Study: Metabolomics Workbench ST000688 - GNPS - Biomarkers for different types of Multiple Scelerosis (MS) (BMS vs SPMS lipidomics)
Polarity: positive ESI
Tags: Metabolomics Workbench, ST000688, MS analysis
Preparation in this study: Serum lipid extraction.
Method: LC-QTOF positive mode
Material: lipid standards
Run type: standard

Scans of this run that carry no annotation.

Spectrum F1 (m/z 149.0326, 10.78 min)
65.0401 (87%)
80.0264 (5%)
93.0337 (24%)
121.0276 (100%)

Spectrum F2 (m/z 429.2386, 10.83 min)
88.1117 (2%)
113.0584 (1%)
140.9666 (1%)
147.0630 (1%)
173.0271 (3%)
186.1236 (6%)
308.9634 (2%)
309.2822 (3%)
310.2837 (6%)
324.9853 (2%)
327.9548 (6%)
341.0211 (9%)
359.0259 (6%)
368.9192 (2%)
369.1198 (6%)
371.1565 (3%)
371.1766 (4%)
429.2412 (100%)

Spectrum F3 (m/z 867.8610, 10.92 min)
579.5344 (64%)
580.5378 (100%)

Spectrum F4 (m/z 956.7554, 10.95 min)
601.5151 (2%)
871.7730 (100%)
874.7876 (3%)
956.7512 (78%)

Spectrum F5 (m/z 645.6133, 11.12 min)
161.1350 (5%)
173.1215 (2%)
203.1736 (1%)
215.1785 (3%)
243.2049 (2%)
257.2288 (1%)
277.2703 (24%)
295.2770 (1%)
369.3504 (16%)
527.8499 (1%)
645.6134 (100%)

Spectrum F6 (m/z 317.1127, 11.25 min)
71.0870 (2%)
98.9747 (6%)
102.1271 (3%)
138.9127 (3%)
152.1438 (3%)
172.9431 (4%)
175.0290 (3%)
196.9604 (4%)
214.9488 (4%)
231.9734 (4%)
243.2091 (5%)
256.8835 (2%)
256.9625 (51%)
258.2493 (5%)
274.9730 (13%)
282.2504 (4%)
299.1690 (12%)
317.1122 (100%)

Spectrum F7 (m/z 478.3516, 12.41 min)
88.0763 (16%)
88.1124 (100%)
478.3513 (12%)
